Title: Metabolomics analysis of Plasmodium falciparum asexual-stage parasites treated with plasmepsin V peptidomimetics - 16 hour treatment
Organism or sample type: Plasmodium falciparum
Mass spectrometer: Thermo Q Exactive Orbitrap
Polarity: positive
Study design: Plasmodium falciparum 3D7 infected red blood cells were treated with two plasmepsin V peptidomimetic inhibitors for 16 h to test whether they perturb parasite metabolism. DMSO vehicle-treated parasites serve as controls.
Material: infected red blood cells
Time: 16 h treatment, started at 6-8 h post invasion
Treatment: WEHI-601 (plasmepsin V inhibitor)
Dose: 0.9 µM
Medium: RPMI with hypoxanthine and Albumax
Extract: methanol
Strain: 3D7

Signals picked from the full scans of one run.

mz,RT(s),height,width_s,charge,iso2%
682.516,940,4.5e4,7,-,-
1009.517,940,4.0e4,6,-,-
88.039,940,3.7e4,12,-,-
678.653,941,1.8e5,49,-,-
372.751,941,1.3e5,47,-,-
285.174,941,7.0e4,13,-,-
877.565,941,6.5e4,6,-,-
827.587,941,5.8e4,10,-,-
245.185,941,5.1e4,10,-,-
379.216,941,4.5e4,8,-,-
595.678,941,3.8e4,10,-,-
757.632,942,6.8e4,7,-,-
842.606,942,4.9e4,8,-,-
709.652,942,4.7e4,23,-,-
846.564,942,4.4e4,10,-,-
280.827,942,4.1e4,30,-,-
746.209,943,7.1e4,8,-,-
146.165,943,6.5e4,37,-,-
939.564,943,5.4e4,12,-,-
927.545,943,4.3e4,16,-,-
759.631,944,6.0e4,12,-,-
958.541,944,5.3e4,7,-,-
453.278,944,5.2e4,10,-,-
383.217,944,5.2e4,5,-,-
393.311,944,4.5e4,8,-,-
371.642,945,4.3e4,9,-,-
645.661,946,5.8e4,7,-,-
318.783,946,5.5e4,8,-,-
176.859,946,4.5e4,9,-,-
303.177,946,3.9e4,11,-,-
626.677,947,5.1e4,8,-,-
309.058,948,1.3e5,15,-,-
110.071,948,9.7e4,19,-,-
378.716,948,8.1e4,7,-,-
130.966,948,6.1e4,7,-,-
212.129,948,4.9e4,11,-,-
158.154,948,4.8e4,11,-,-
176.902,948,4.4e4,14,-,-
453.257,948,4.4e4,11,-,-
230.247,948,3.7e4,8,-,-
695.638,948,3.7e4,11,-,-
340.337,949,6.2e4,10,-,-
392.287,949,5.9e4,32,-,-
227.218,949,4.2e4,7,-,-
1014.486,949,4.2e4,8,-,-
665.641,949,4.0e4,4,-,-
429.240,949,3.8e4,18,-,-
812.586,950,8.4e4,8,-,-
950.501,950,4.6e4,5,-,-
852.539,950,4.6e4,7,-,-
674.674,950,4.4e4,8,-,-
682.629,950,3.7e4,5,-,-
333.145,951,1.0e5,98,-,-
850.546,951,6.1e4,10,-,-
912.541,951,5.8e4,5,-,-
309.094,951,5.6e4,10,-,-
390.717,951,5.0e4,10,-,-
163.075,951,4.5e4,9,-,-
288.006,952,1.6e5,84,-,-
198.923,952,1.4e5,43,-,-
712.631,952,9.3e4,11,1,-
612.675,952,8.5e4,11,-,-
450.717,952,8.3e4,6,-,-
550.677,952,6.5e4,6,-,-
750.596,952,6.0e4,6,-,-
788.559,952,5.4e4,7,-,-
340.293,952,5.0e4,15,-,-
212.116,952,4.3e4,24,-,-
988.473,952,3.7e4,6,-,-
312.808,953,2.3e5,24,-,-
243.980,953,1.8e5,85,-,-
306.774,953,1.7e5,32,-,-
350.763,953,1.7e5,27,-,-
412.763,953,1.4e5,25,-,-
388.718,953,1.2e5,12,-,-
786.564,953,1.0e5,8,-,-
352.762,953,7.8e4,24,-,-
650.634,953,7.1e4,7,-,-
398.324,953,5.8e4,9,2,-
748.608,953,5.7e4,5,-,-
888.513,953,5.0e4,7,-,-
552.673,953,3.9e4,5,-,-
924.484,953,3.7e4,4,-,-
682.518,953,3.7e4,10,-,-
448.739,954,9.7e4,21,-,-
314.806,954,8.2e4,19,-,-
414.763,954,5.7e4,9,-,-
319.160,954,5.7e4,4,-,-
724.573,954,4.9e4,6,-,-
860.506,954,4.6e4,8,-,-
252.805,955,2.0e5,25,-,-
319.072,955,1.5e5,13,-,-
512.720,955,8.2e4,44,-,-
686.609,955,6.8e4,27,1,93
886.519,955,5.5e4,8,-,-
784.582,955,4.6e4,9,-,-
185.116,955,4.0e4,10,-,-
214.850,956,3.8e5,19,-,-
586.651,956,1.0e5,11,-,-
357.027,956,7.5e4,13,-,-
